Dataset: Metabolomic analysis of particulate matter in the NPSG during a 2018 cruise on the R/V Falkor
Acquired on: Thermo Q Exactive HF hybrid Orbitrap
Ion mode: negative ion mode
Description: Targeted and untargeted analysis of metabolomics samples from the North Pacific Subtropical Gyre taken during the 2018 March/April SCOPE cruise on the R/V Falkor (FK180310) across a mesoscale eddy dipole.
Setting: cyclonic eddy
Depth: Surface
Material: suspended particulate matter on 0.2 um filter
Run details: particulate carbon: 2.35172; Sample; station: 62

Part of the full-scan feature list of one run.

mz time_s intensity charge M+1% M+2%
114.935 310 6.5e5 - - -
289.129 310 7.2e5 - - -
177.076 310 7.0e5 - - -
219.087 310 6.4e5 - - -
277.129 313 1.3e6 - - -
60.983 315 1.1e6 - - -
61.987 324 2.0e6 - - -
109.040 324 1.5e6 - - -
82.040 324 7.9e5 - - -
92.024 324 6.2e5 - - -
68.013 324 5.9e5 - - -
106.040 325 6.4e6 1 5 -
107.035 325 1.7e6 - - -
132.056 325 1.0e6 - - -
91.029 325 9.6e5 - - -
60.967 334 7.5e5 - - -
60.983 335 1.0e6 - - -
60.869 335 6.0e5 - - -
128.034 337 1.5e6 - - -
61.017 337 6.8e5 - - -
83.024 339 1.7e6 - - -
107.035 339 1.3e6 - - -
109.040 339 1.0e6 - - -
178.071 340 1.4e6 1 9 -
128.034 342 2.1e6 1 8 23
116.071 342 1.4e6 - - -
106.040 344 6.4e6 - - -
91.029 344 8.1e5 - - -
145.051 344 7.0e5 - - -
100.984 345 8.2e5 - - -
60.983 346 1.0e6 - - -
215.092 346 5.8e5 - - -
267.074 352 2.3e6 1 11 -
166.054 352 5.9e5 - - -
60.983 358 9.3e5 - - -
124.990 362 3.8e6 - - -
60.869 364 5.8e5 - - -
60.983 370 9.2e5 - - -
61.017 378 6.0e5 - - -
60.983 379 1.0e6 - - -
129.055 379 5.9e5 - - -
107.035 382 1.1e6 - - -
106.040 384 5.1e6 - - -
132.056 384 7.7e5 - - -
74.993 388 1.2e6 - - -
60.983 391 1.0e6 - - -
150.041 402 3.2e6 - - -
60.983 402 1.1e6 - - -
153.039 402 8.9e5 - - -
107.035 407 1.6e6 - - -
132.056 407 1.1e6 - - -
61.001 408 9.8e5 - - -
60.983 411 1.0e6 - - -
60.967 411 7.5e5 - - -
60.008 417 1.7e6 - - -
61.017 418 6.6e5 - - -
173.045 420 6.2e5 - - -
205.071 421 1.1e6 - - -
60.983 421 1.1e6 - - -
106.040 425 6.6e6 1 6 -
107.035 425 2.2e6 - - -
132.056 425 1.7e6 - - -
145.050 425 8.5e5 - - -
131.035 425 8.2e5 - - -
105.045 425 7.8e5 - - -
120.056 425 7.4e5 - - -
130.040 425 7.2e5 - - -
148.051 425 6.3e5 - - -
171.067 425 6.3e5 - - -
118.040 425 6.2e5 - - -
121.051 425 6.2e5 - - -
134.035 425 6.1e5 - - -
60.967 428 6.1e5 - - -
60.983 431 7.0e5 - - -
156.012 435 1.4e6 1 8 -
303.681 436 1.7e6 - - -
61.001 436 8.3e5 - - -
60.992 439 5.7e8 1 2 1
60.982 442 6.5e5 - - -
252.884 443 5.9e5 - - -
106.040 445 6.1e6 - - -
83.024 445 2.1e6 - - -
109.040 445 1.5e6 - - -
91.029 445 1.2e6 - - -
305.679 445 1.0e6 - - -
82.029 445 6.0e5 - - -
68.013 445 6.0e5 - - -
65.997 445 5.7e5 - - -
61.000 446 1.2e6 - - -
222.765 446 6.4e5 - - -
60.869 446 7.4e5 - - -
61.115 446 7.3e5 - - -
301.683 448 1.3e6 - - -
107.035 449 1.5e6 - - -
132.056 449 1.5e6 - - -
266.734 449 1.2e6 - - -
260.741 449 9.1e5 1 15 -
130.040 449 6.2e5 - - -
78.918 450 4.8e7 - - -
140.918 450 5.1e6 - - -
80.916 451 5.7e7 - - -
142.916 451 5.5e6 - - -
262.739 451 2.9e6 1 14 99
60.983 451 1.0e6 - - -
90.970 456 5.9e5 - - -
60.870 456 5.8e5 - - -
74.993 459 2.3e6 - - -
60.967 459 6.7e5 - - -
61.017 460 5.7e5 - - -
92.024 467 6.7e5 - - -
74.993 468 2.4e6 - - -
180.826 470 2.5e6 - - -
184.822 471 2.3e6 - - -
106.040 473 7.7e6 1 5 -
83.024 473 1.9e6 - - -
107.035 473 1.9e6 - - -
132.056 473 1.7e6 - - -
109.040 473 1.4e6 - - -
91.029 473 1.0e6 - - -
145.051 473 9.8e5 - - -
120.056 473 6.6e5 - - -
136.051 473 6.4e5 - - -
148.051 473 6.2e5 - - -
65.013 473 5.9e5 - - -
130.040 473 5.9e5 - - -
182.824 474 4.6e6 - - -
60.983 477 8.6e5 - - -
61.001 482 6.1e5 - - -
220.786 483 1.4e6 - - -
218.789 484 1.8e6 - - -
216.791 484 7.8e5 - - -
106.040 485 4.6e6 - - -
92.959 487 7.4e5 - - -
94.924 488 1.0e6 - - -
60.983 488 5.8e5 - - -
172.841 488 2.1e6 - - -
132.867 488 9.8e5 - - -
174.839 489 3.3e6 1 13 56
208.934 493 6.6e5 - - -
138.874 493 6.2e5 - - -
134.864 494 7.0e5 - - -
312.909 495 6.1e5 - - -
129.892 496 1.7e6 - - -
94.924 496 1.5e6 - - -
131.889 499 2.1e6 - - -
129.892 501 2.0e6 - - -
61.987 501 1.4e6 - - -
61.987 505 1.6e6 - - -
131.889 506 2.2e6 - - -
92.927 515 4.7e6 - - -
94.924 515 3.1e6 - - -
106.040 534 1.9e6 - - -
87.971 552 8.3e5 - - -
195.976 552 7.7e5 - - -
89.968 552 6.0e5 - - -
70.945 553 3.2e6 - - -
142.972 553 9.7e5 - - -
72.942 554 2.7e6 - - -
160.841 554 2.0e6 - - -
162.838 554 1.9e6 - - -
197.808 554 1.3e6 - - -
140.975 555 9.8e5 - - -
74.939 557 6.2e5 - - -
61.987 561 1.2e7 - - -
146.866 561 8.9e5 - - -
144.869 564 9.1e5 - - -
94.979 567 6.1e5 - - -
134.883 568 3.1e6 1 6 6
130.888 569 4.3e7 1 11 42
128.891 569 3.8e7 1 13 -
110.925 569 3.8e6 1 14 79
155.910 570 1.1e6 1 12 74
114.919 570 7.4e5 - - -
224.812 571 1.4e6 1 25 78
222.815 571 7.1e5 1 25 -
96.969 572 8.1e6 - - -
98.966 572 3.4e6 1 1 -
92.959 572 1.7e6 1 14 38
132.867 573 1.0e6 - - -
134.864 574 6.7e5 - - -
205.071 576 1.6e6 - - -
60.983 577 6.3e5 - - -
61.987 579 5.7e6 - - -
107.035 579 7.2e5 - - -
109.040 579 5.8e5 - - -
106.040 581 2.8e6 - - -
124.006 582 8.9e6 1 2 5
83.024 582 8.6e5 - - -
132.983 583 9.7e5 - - -
60.967 585 6.0e5 - - -
106.040 587 3.5e6 - - -
60.984 592 7.8e5 - - -
98.966 592 1.0e6 - - -
145.061 593 2.0e6 1 6 -
83.024 593 1.0e6 - - -
267.072 594 2.2e6 1 11 -
60.983 600 9.5e5 - - -
61.115 600 5.8e5 - - -
341.109 602 1.1e6 - - -
353.150 603 2.4e6 - - -
60.983 603 8.1e5 - - -
165.019 604 7.8e5 - - -
106.040 607 4.7e6 - - -
107.035 607 1.2e6 - - -
132.056 607 1.2e6 - - -
91.029 607 7.7e5 - - -
109.040 608 9.5e5 - - -
61.987 616 2.6e6 - - -
129.018 616 5.8e5 - - -
60.983 617 9.5e5 - - -
76.969 618 6.7e5 - - -
106.040 619 4.6e6 1 6 -
107.035 619 1.3e6 - - -
83.024 619 1.1e6 - - -
109.040 619 1.0e6 - - -
91.029 619 9.8e5 - - -
132.056 619 9.7e5 - - -
74.024 623 1.2e6 - - -
94.979 624 5.0e6 - - -
90.970 625 1.2e6 - - -
346.056 625 1.1e6 - - -
351.041 625 9.2e5 - - -
83.024 626 1.8e6 - - -
61.001 628 8.6e5 - - -
61.987 629 2.5e6 - - -
106.040 631 3.6e6 - - -
107.035 631 1.2e6 - - -
60.983 632 9.0e5 - - -
61.001 637 9.8e5 - - -
161.045 642 7.4e5 - - -
61.001 645 8.2e5 - - -
146.045 646 2.0e6 1 8 -
107.035 646 1.2e6 - - -
132.056 646 8.1e5 - - -
60.983 647 9.1e5 - - -
248.973 649 2.2e7 - - -
100.984 649 1.5e6 - - -
140.965 649 1.2e6 - - -
180.958 649 1.0e6 - - -
132.867 649 7.8e5 - - -
346.872 649 6.7e5 - - -
80.011 649 5.8e5 - - -
74.993 654 5.1e6 - - -
60.983 658 9.4e5 - - -
106.040 659 4.0e6 - - -
353.150 659 2.4e6 - - -
132.029 660 9.8e5 - - -
131.034 661 6.2e5 - - -
132.983 673 1.1e6 - - -
61.000 675 1.0e6 - - -
76.990 677 8.0e5 - - -
90.970 679 1.3e6 - - -
106.040 684 7.5e6 1 6 -
107.035 684 2.1e6 - - -
109.040 684 1.8e6 - - -
83.024 684 1.7e6 - - -
132.056 684 1.2e6 - - -
91.029 684 1.1e6 - - -
145.051 684 1.1e6 - - -
65.013 684 7.7e5 - - -
92.024 684 7.2e5 - - -
148.051 684 7.0e5 - - -
68.013 684 6.9e5 - - -
136.051 684 6.0e5 - - -
82.029 684 5.8e5 - - -
60.983 685 9.5e5 - - -
121.043 687 2.5e6 1 4 -
117.018 687 1.2e6 - - -
147.029 688 1.3e6 - - -
61.001 689 9.8e5 - - -
90.970 705 1.4e6 - - -
60.983 707 9.8e5 - - -
75.993 707 7.2e5 - - -
61.000 715 9.4e5 - - -
106.040 716 4.1e6 - - -
83.024 716 1.2e6 - - -
91.029 716 8.3e5 - - -
132.056 717 6.4e5 - - -
60.983 719 9.3e5 - - -
90.970 723 1.4e6 - - -
103.002 723 8.2e5 - - -
61.017 725 6.5e5 - - -
61.115 727 7.5e5 - - -
133.013 728 5.8e5 - - -
61.001 729 1.1e6 - - -
60.967 730 5.9e5 - - -
213.078 731 1.2e6 - - -
90.970 735 1.4e6 - - -
60.983 735 1.1e6 - - -
107.035 735 8.9e5 - - -
106.040 743 3.5e6 - - -
212.075 747 1.1e7 - - -
60.967 748 6.2e5 - - -
106.040 756 4.8e6 - - -
107.035 756 1.4e6 - - -
109.040 756 1.2e6 - - -
132.056 756 9.4e5 - - -
91.029 756 7.5e5 - - -
83.024 756 1.1e6 - - -
145.051 756 6.5e5 - - -
60.983 758 1.0e6 - - -
60.870 768 5.7e5 - - -
60.983 769 1.1e6 - - -
132.056 769 7.6e5 - - -
62.996 774 5.9e6 - - -
171.991 774 1.5e6 - - -
61.995 775 8.7e6 - - -
138.937 775 8.5e5 - - -
118.941 776 2.3e6 - - -
96.714 777 1.1e6 - - -
140.976 778 9.3e5 - - -
314.876 778 8.9e5 - - -
218.894 778 8.4e5 - - -
217.897 779 6.8e5 - - -
96.976 780 2.5e6 - - -
96.908 780 1.8e6 - - -
61.017 780 7.9e5 - - -
510.799 780 6.2e5 - - -
97.958 781 1.3e7 - - -
106.040 781 2.3e6 - - -
97.009 781 2.0e6 - - -
95.951 781 6.3e5 - - -
532.769 782 1.0e6 - - -
81.952 782 7.0e5 - - -
332.838 782 6.6e5 - - -
96.959 783 1.7e9 1 0 5
79.956 783 8.4e6 - - -
330.842 783 3.3e6 - - -
292.895 783 2.9e6 - - -
176.916 783 2.9e6 - - -
97.205 783 1.4e6 - - -
95.983 783 6.5e5 - - -
390.863 783 5.9e5 - - -
534.766 783 5.8e5 - - -
194.927 784 2.7e8 - - -
314.865 784 2.6e7 1 14 27
196.923 784 2.4e7 - - -
196.931 784 4.6e6 - - -
195.926 784 4.3e6 - - -
412.832 784 1.9e6 - - -
174.937 784 1.1e6 - - -
227.303 784 6.1e5 - - -
625.794 784 6.1e5 - - -
96.977 785 2.1e6 - - -
195.931 787 8.0e5 - - -
505.856 788 6.0e5 - - -
106.040 789 5.9e6 - - -
83.024 789 1.9e6 - - -
434.814 789 7.5e5 - - -
318.857 789 6.1e5 - - -
100.959 791 7.3e5 - - -
98.966 793 6.2e5 - - -
60.967 796 8.6e5 - - -
96.714 798 1.4e6 - - -
60.983 799 1.1e6 - - -
176.997 802 1.6e6 - - -
91.029 802 1.1e6 - - -
120.056 802 7.8e5 - - -
118.040 802 7.4e5 - - -
106.040 803 7.0e6 - - -
107.035 803 2.4e6 - - -
109.040 803 1.6e6 - - -
83.024 803 1.2e6 - - -
132.056 803 1.2e6 - - -
145.051 803 7.3e5 - - -
216.897 804 4.7e6 - - -
216.909 805 8.6e6 - - -
218.905 805 7.1e5 - - -
96.714 808 8.5e5 - - -
98.966 808 7.2e5 - - -
61.115 809 7.8e5 - - -
60.869 809 7.2e5 - - -
118.941 811 2.8e6 - - -
232.874 811 7.6e5 - - -
118.941 813 5.4e6 - - -
66.009 813 1.1e6 - - -
336.859 813 5.8e5 - - -
136.939 814 6.0e6 1 15 -
60.983 814 1.1e6 - - -
60.870 814 6.5e5 - - -
152.917 821 9.7e5 - - -
61.001 825 1.2e6 - - -
91.029 827 8.6e5 - - -
145.051 828 7.0e5 - - -
131.035 828 5.9e5 - - -
132.056 829 8.7e5 - - -
61.001 830 1.0e6 - - -
90.970 831 1.1e6 - - -
118.941 837 6.8e6 - - -
61.987 837 3.4e6 - - -
100.984 837 1.7e6 - - -
140.965 837 1.1e6 - - -
116.927 837 9.6e5 - - -
80.011 837 7.1e5 - - -
83.024 840 1.5e6 - - -
94.979 841 2.0e6 - - -
145.051 841 8.0e5 - - -
60.983 846 6.8e5 - - -
107.035 854 2.3e6 - - -
132.056 854 1.4e6 - - -
